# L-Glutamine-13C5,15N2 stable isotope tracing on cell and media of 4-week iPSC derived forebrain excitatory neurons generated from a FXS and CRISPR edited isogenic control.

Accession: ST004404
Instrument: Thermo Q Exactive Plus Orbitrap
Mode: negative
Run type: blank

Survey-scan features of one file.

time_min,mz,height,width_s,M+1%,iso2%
8.57,446.152,4.9e5,16,17,3
8.57,292.085,2.2e5,10,10,-
8.57,151.055,2.0e5,10,-,-
8.57,106.068,1.3e5,10,-,-
8.57,301.066,9.7e4,9,-,-
8.57,285.987,9.5e4,10,-,-
8.57,253.042,9.2e4,10,-,-
8.57,104.037,8.8e4,9,-,-
8.57,217.063,7.2e4,7,-,-
8.57,139.006,7.1e4,42,-,-
8.57,297.022,6.2e4,8,-,-
8.57,104.029,5.9e4,6,-,-
8.57,279.072,5.9e4,9,-,-
8.57,253.029,5.6e4,10,-,-
8.58,282.083,6.6e4,14,-,-
8.58,329.111,5.3e4,10,-,-
8.60,72.008,2.4e5,13,-,-
8.60,108.041,1.9e5,12,-,-
8.60,267.012,1.7e5,8,-,-
8.60,279.085,1.6e5,9,-,-
8.60,144.027,1.4e5,16,-,-
8.60,141.018,1.0e5,16,-,-
8.60,104.038,1.0e5,9,-,-
8.60,105.031,7.5e4,10,-,-
8.60,191.093,7.3e4,7,-,-
8.60,173.092,7.1e4,12,-,-
8.60,150.058,7.0e4,10,-,-
8.60,93.000,5.6e4,45,-,-
8.60,355.978,5.5e4,14,-,-
8.60,133.013,5.1e4,16,-,-
8.60,149.071,5.1e4,19,-,-
8.60,327.109,5.0e4,9,-,-
8.60,494.175,8.2e4,9,15,-
8.62,174.041,3.1e5,12,-,-
8.62,281.087,2.7e5,16,-,-
8.62,144.014,1.2e5,16,-,-
8.62,177.040,1.0e5,50,-,-
8.62,166.009,6.2e4,13,-,-
8.62,218.069,6.1e4,13,-,-
8.64,131.034,3.6e5,6,-,-
8.64,279.000,5.5e4,13,-,-
8.72,398.131,1.1e5,13,22,-
8.74,131.035,4.4e5,10,-,-
8.74,94.003,9.2e4,6,-,-
8.74,89.013,8.9e4,14,-,-
8.74,131.081,8.5e4,12,-,-
8.74,91.049,8.3e4,9,-,-
8.74,211.073,7.6e4,7,-,-
8.74,180.077,6.2e4,17,-,-
8.74,223.074,5.9e4,6,-,-
8.74,199.073,5.4e4,7,-,-
8.74,132.019,5.3e4,9,-,-
8.74,185.046,5.1e4,7,-,-
8.77,132.029,3.1e5,12,-,-
8.77,491.188,1.2e5,10,25,5
8.77,476.179,1.1e5,18,-,-
8.77,178.061,9.0e4,7,-,-
8.77,349.162,8.7e4,10,-,-
8.77,200.057,7.8e4,9,-,-
8.77,120.019,7.3e4,6,-,-
8.77,156.056,7.2e4,14,-,-
8.77,158.071,7.2e4,16,-,-
8.77,158.035,6.6e4,9,-,-
8.77,162.078,6.6e4,9,-,-
8.77,203.093,6.4e4,7,-,-
8.77,213.078,5.8e4,14,-,-
8.77,176.082,5.8e4,25,-,-
8.77,162.022,5.8e4,10,-,-
8.77,155.035,5.2e4,7,-,-
8.77,188.093,5.0e4,14,-,-
8.77,257.126,8.9e4,10,-,-
8.79,194.012,9.8e4,12,-,-
8.79,158.025,5.1e4,6,-,-
8.81,457.096,6.7e4,11,-,-
8.82,373.129,1.0e5,10,10,-
8.84,122.975,5.2e5,6,-,-
8.84,579.209,4.1e5,3,26,-
8.84,259.073,3.4e5,4,-,-
8.84,239.060,2.9e5,4,-,-
8.84,223.028,2.1e5,4,-,-
8.84,322.069,1.8e5,6,-,-
8.84,242.052,1.7e5,10,-,-
8.84,140.985,1.5e5,4,-,-
8.84,267.066,1.5e5,3,-,-
8.84,292.141,1.3e5,4,-,-
8.84,312.172,1.3e5,3,-,-
8.84,411.057,1.2e5,3,-,-
8.84,235.076,1.1e5,4,-,-
8.84,123.901,9.2e4,19,-,-
8.84,136.990,8.4e4,48,-,-
8.84,297.047,7.9e4,6,-,-
8.84,315.129,7.5e4,4,-,-
8.84,278.125,6.2e4,6,-,-
8.84,298.115,5.5e4,3,-,-
8.86,314.113,1.8e5,11,-,-
8.86,126.904,6.5e4,78,-,-
8.89,232.925,2.1e5,67,-,-
8.89,123.019,1.6e5,7,-,-
8.89,164.046,1.6e5,7,-,-
8.89,150.030,1.6e5,6,-,-
8.89,158.046,1.4e5,15,-,-
8.89,94.003,1.4e5,6,-,-
8.89,108.038,1.3e5,14,-,-
8.89,120.019,1.3e5,6,-,-
8.89,196.062,1.3e5,7,-,-
8.89,174.066,1.3e5,7,-,-
8.89,228.089,1.2e5,5,-,-
8.89,140.045,1.2e5,7,-,-
8.89,443.080,1.1e5,10,-,-
8.89,205.073,1.0e5,6,-,-
8.89,142.040,8.7e4,6,-,-
8.89,98.035,8.4e4,19,-,-
8.89,135.067,8.2e4,28,-,-
8.89,255.100,8.2e4,4,-,-
8.89,133.059,8.0e4,14,-,-
8.89,241.084,7.1e4,6,-,-
8.89,170.081,6.8e4,195,-,-
8.89,155.946,6.3e4,16,-,-
8.89,242.105,6.3e4,6,-,-
8.89,232.084,6.2e4,4,-,-
8.89,188.939,5.3e4,19,-,-
8.89,139.974,5.3e4,80,-,-
8.89,341.109,4.2e5,13,14,2
8.89,579.209,2.1e5,3,-,-
8.91,203.093,8.3e4,6,-,-
8.91,156.942,6.3e4,68,-,-
8.91,162.030,5.1e4,6,-,-
8.93,173.957,2.0e5,74,-,-
8.93,74.992,1.7e5,39,-,-
8.93,221.066,1.0e5,28,-,-
8.93,243.049,7.6e4,19,-,-
8.93,363.091,5.2e4,19,-,-
8.96,176.043,1.7e5,32,-,-
8.96,194.939,7.3e4,25,-,-
8.98,208.934,1.1e5,43,-,-
9.03,278.034,1.5e5,10,-,-
9.03,180.957,9.9e4,35,-,-
9.03,208.028,9.5e4,17,-,-
9.06,136.050,2.9e5,6,-,-
9.06,198.954,5.5e4,59,-,-
9.10,209.030,1.8e5,17,-,-
9.10,202.945,5.8e4,10,-,-
9.13,111.008,2.5e5,25,-,-
9.13,146.027,8.4e4,30,-,-
9.13,533.137,7.3e4,23,-,-
9.13,363.984,7.1e4,33,30,-
9.13,127.039,6.6e4,171,-,-
9.15,162.959,4.1e5,20,-,-
9.15,136.050,3.0e5,4,-,-
9.15,328.045,2.9e5,4,-,-
9.15,259.073,2.7e5,6,-,-
9.15,228.932,1.7e5,3,-,-
9.15,80.010,1.1e5,132,-,-
9.15,241.084,1.0e5,4,-,-
9.15,122.966,9.4e4,39,-,-
9.15,135.970,9.1e4,98,-,-
9.15,240.089,8.9e4,4,-,-
9.15,267.066,8.1e4,3,-,-
9.15,239.060,7.8e4,4,-,-
9.15,142.040,7.4e4,6,-,-
9.15,185.046,6.9e4,6,-,-
9.15,130.022,6.2e4,17,-,-
9.15,251.105,6.2e4,4,-,-
9.15,172.051,5.9e4,6,-,-
9.15,246.100,5.6e4,4,-,-
9.15,135.019,5.6e4,6,-,-
9.15,152.001,5.4e4,6,-,-
9.15,244.084,5.2e4,4,-,-
9.15,164.034,5.0e4,42,-,-
9.18,233.982,6.9e4,19,-,-
9.18,168.009,6.4e4,20,-,-
9.18,185.111,6.3e4,168,-,-
9.18,143.045,6.0e4,12,-,-
9.20,211.999,2.1e5,20,-,-
9.20,145.013,7.1e4,33,-,-
9.20,229.998,7.1e4,15,-,-
9.22,433.042,6.2e4,13,15,-
9.22,235.953,5.1e4,10,-,-
9.25,167.996,2.3e5,10,-,-
9.25,160.024,9.4e4,10,-,-
9.25,264.946,7.2e4,16,-,-
9.25,300.991,7.7e4,10,-,-
9.25,631.258,5.3e4,22,30,6
9.27,260.999,3.8e5,12,7,8
9.27,136.050,3.2e5,12,-,-
9.27,131.035,2.9e5,10,-,-
9.27,120.011,2.6e5,12,-,-
9.27,194.996,9.3e4,19,-,-
9.27,132.019,7.1e4,12,-,-
9.27,98.035,6.0e4,12,-,-
9.27,151.062,5.2e4,10,-,-
9.30,247.031,1.6e5,11,-,-
9.30,151.984,8.4e4,10,-,-
9.30,205.072,6.5e4,19,-,-
9.30,146.054,5.8e4,26,-,-
9.30,107.037,5.7e4,9,-,-
9.35,131.035,3.4e5,6,-,-
9.35,569.159,7.1e4,10,-,-
9.35,224.057,5.0e4,9,-,-
9.35,591.141,5.4e4,12,20,-
9.37,209.090,1.4e5,17,-,-
9.37,188.111,1.0e5,13,-,-
9.37,649.268,7.8e4,13,-,-
9.37,307.166,7.0e4,10,-,-
9.37,211.073,5.9e4,26,-,-
9.37,528.260,6.0e4,12,26,-
9.39,103.002,1.6e5,14,-,-
9.39,659.275,6.2e4,12,29,-
9.40,637.293,4.3e5,9,29,6
9.40,269.099,7.7e4,13,-,-
9.42,369.113,5.4e4,12,16,-
9.42,291.094,1.2e5,16,10,-
9.44,239.101,9.3e4,14,-,-
9.44,351.115,7.0e4,16,-,-
9.44,615.310,6.0e4,10,28,-
9.44,409.183,5.8e4,23,-,-
9.45,260.035,1.3e5,10,-,-
9.45,370.147,7.4e4,12,11,-
9.47,131.035,3.2e5,7,-,-
9.49,136.050,3.1e5,10,-,-
9.51,105.018,4.5e5,17,-,-
9.51,174.954,1.3e5,69,-,-
9.51,406.903,6.7e4,96,-,-
9.54,131.035,4.3e5,6,-,-
9.54,193.035,2.2e5,27,-,-
9.54,361.007,7.9e4,14,-,-
9.54,172.051,5.6e4,20,-,-
9.54,155.946,5.2e4,40,-,-
9.56,215.032,2.3e5,14,19,33
9.56,201.037,1.5e5,10,-,-
9.56,136.990,5.3e4,30,-,-
9.59,163.024,4.2e5,12,-,-
9.59,359.120,1.4e5,7,7,-
9.59,221.012,8.2e4,11,-,-
9.59,219.036,7.0e4,9,-,-
9.59,78.965,5.1e4,51,-,-
9.61,200.986,2.6e5,10,-,-
9.61,367.105,1.1e5,9,9,-
9.61,283.030,1.1e5,12,-,-
9.61,241.030,9.6e4,10,-,-
9.61,115.002,9.6e4,53,-,-
9.61,141.018,9.4e4,90,-,-
9.61,162.048,7.2e4,33,-,-
9.61,160.081,5.6e4,33,-,-
9.61,458.092,5.5e4,12,-,-
9.61,357.080,8.3e4,10,-,-
9.63,423.052,3.4e5,10,17,8
9.63,151.984,2.7e5,10,-,-
9.63,198.004,1.6e5,13,-,-
9.66,369.004,9.6e4,18,7,-
9.66,504.170,7.5e4,9,17,-
9.66,281.027,5.6e4,9,-,-
9.66,154.014,5.4e4,9,-,-
9.66,423.039,5.1e4,10,20,14
9.68,131.035,4.8e5,7,-,-
9.68,173.007,3.2e5,16,-,-
9.68,347.023,2.8e5,17,-,-
9.68,169.097,2.1e5,72,-,-
9.68,445.034,7.9e4,12,-,-
9.68,191.093,6.9e4,40,-,-
9.68,109.076,5.0e4,91,-,-
9.71,136.050,4.7e5,23,-,-
9.71,74.992,1.7e5,64,-,-
9.71,314.113,1.7e5,10,-,-
9.71,226.073,7.4e4,4,-,-
9.71,146.054,7.1e4,7,-,-
9.71,176.082,6.4e4,38,-,-
9.71,218.068,5.5e4,6,-,-
9.73,265.050,1.2e5,18,-,-
9.75,140.965,7.8e4,58,-,-
9.80,251.097,9.3e4,13,-,-
9.80,152.985,7.2e4,10,-,-
9.83,131.035,3.3e5,7,-,-
9.83,263.097,1.9e5,17,-,-
9.83,241.980,9.5e4,13,-,-
9.83,228.996,5.6e4,7,-,-
9.83,104.024,5.2e4,6,-,-
9.85,207.014,1.0e5,12,-,-
9.85,319.100,8.1e4,8,-,-
9.85,358.143,6.3e4,9,-,-
9.85,267.108,6.1e4,8,-,-
9.85,503.162,5.1e4,22,-,-
9.85,237.097,6.3e4,10,-,-
9.87,225.089,1.2e5,3,-,-
9.87,199.073,8.5e4,7,-,-
9.87,232.084,7.6e4,4,-,-
9.87,135.019,7.4e4,19,-,-
9.87,176.057,7.1e4,17,-,-
9.87,149.035,6.7e4,30,-,-
9.87,239.105,5.4e4,3,-,-
9.87,257.116,5.1e4,4,-,-
9.88,357.139,4.0e5,13,-,-
9.88,314.055,1.1e5,10,-,-
9.90,693.305,1.7e5,10,28,-
9.90,357.127,1.1e5,13,26,10
9.90,131.081,1.1e5,20,-,-
9.90,671.323,3.0e5,9,29,8
9.92,291.168,4.1e5,10,14,-
9.92,173.104,2.3e5,17,-,-
9.92,367.106,5.9e4,13,-,-
9.93,245.125,2.5e5,13,9,-
9.93,666.303,7.6e4,17,-,-
9.95,131.035,3.5e5,6,-,-
9.95,195.124,1.1e5,11,-,-
9.97,155.118,1.2e5,13,-,-
9.97,495.201,8.7e4,14,27,-
9.97,979.481,5.9e4,7,-,-
9.97,176.082,5.1e4,11,-,-
9.97,407.172,5.0e4,13,-,-
9.97,643.316,5.5e5,11,28,6
9.97,349.162,3.7e5,11,14,-
9.99,167.118,4.0e5,13,-,-
9.99,125.107,2.8e5,13,-,-
9.99,665.299,2.7e5,13,-,-
9.99,481.117,1.2e5,17,25,-
9.99,476.194,9.8e4,10,-,-
9.99,209.129,6.1e4,10,-,-
9.99,799.346,5.1e4,10,-,-
10.00,477.190,4.1e5,10,19,4
10.02,245.151,9.7e4,13,-,-
10.02,229.119,6.3e4,14,-,-
10.02,295.007,5.3e4,13,-,-
10.02,203.057,5.2e4,19,-,-
10.04,136.051,4.4e5,7,-,-
10.04,637.293,4.2e5,12,29,-
10.04,142.040,8.2e4,26,-,-
10.04,137.046,6.0e4,20,-,-
10.04,176.044,5.3e4,32,-,-
10.04,125.071,5.0e4,6,-,-
10.05,370.147,1.5e5,14,-,-
10.05,623.296,5.8e4,11,25,-
10.07,126.055,4.2e5,25,-,-
10.07,153.030,5.5e4,45,-,-
10.07,188.093,5.3e4,10,-,-
10.09,329.133,4.9e5,17,18,1
10.09,347.131,8.7e4,16,-,-
10.09,181.071,8.7e4,129,-,-
10.09,405.129,7.9e4,14,-,-
10.09,528.260,7.4e4,13,24,-
10.09,659.276,5.8e4,12,26,-
10.09,180.077,5.3e4,6,-,-
10.09,291.094,1.1e5,13,-,-
10.09,649.268,9.7e4,20,32,-
10.11,209.090,9.2e4,16,-,-
10.14,719.358,1.1e5,12,-,-
10.14,162.055,6.4e4,200,-,-
10.14,208.097,5.4e4,110,-,-
10.14,141.091,5.2e4,73,-,-
10.16,239.101,1.5e5,29,4,-
10.16,169.051,6.2e4,19,-,-
10.16,211.073,5.4e4,22,-,-
10.16,139.975,5.4e4,36,-,-
10.16,94.976,5.1e4,79,-,-
10.16,215.032,5.0e4,22,-,-
10.19,131.035,4.6e5,7,-,-
10.19,563.123,2.2e5,12,-,-
10.19,151.062,6.2e4,68,-,-
10.19,149.035,5.5e4,6,-,-
10.21,220.064,1.2e5,11,21,-
10.23,474.195,1.7e5,23,23,-
10.23,136.006,7.1e4,12,-,-
10.26,74.992,1.8e5,13,-,-
10.26,221.951,6.4e4,10,-,-
10.26,484.097,6.2e4,10,20,-
10.28,462.115,1.6e5,10,21,-
10.28,122.966,8.5e4,26,-,-
10.28,419.185,5.2e4,28,-,-
10.29,228.932,9.4e4,22,-,-
10.31,411.199,1.9e5,26,-,-
10.31,126.904,5.0e4,30,-,-
10.33,321.167,1.7e5,23,-,-
10.33,78.958,1.2e5,141,-,-
10.33,246.930,6.3e4,18,-,-
10.36,232.925,2.5e5,22,-,-
10.36,447.176,1.2e5,20,18,-
10.36,103.002,8.3e4,19,-,-
10.36,155.946,6.8e4,22,-,-
10.38,162.959,2.3e5,23,-,-
10.38,180.957,1.3e5,25,-,-
10.38,231.135,7.0e4,23,-,-
10.38,122.975,6.3e4,30,-,-
10.40,136.051,3.4e5,6,-,-
10.40,174.954,1.3e5,25,-,-
10.43,131.035,4.5e5,12,-,-
10.43,173.957,2.2e5,26,-,-
10.43,140.965,8.4e4,23,-,-
10.43,117.020,6.5e4,12,-,-
10.43,177.041,5.6e4,49,-,-
10.43,218.068,5.5e4,10,-,-
10.43,182.046,5.1e4,12,-,-
10.43,188.093,5.0e4,7,-,-
10.45,156.942,7.4e4,26,-,-
10.45,194.939,6.8e4,16,-,-
10.45,159.102,5.2e4,145,-,-
10.48,116.927,7.3e4,26,-,-
10.50,96.968,2.6e5,51,-,-
10.50,151.075,5.9e4,54,-,-
10.52,312.008,3.0e5,19,-,-
10.52,114.018,1.2e5,82,-,-
10.52,225.985,5.7e4,9,-,-
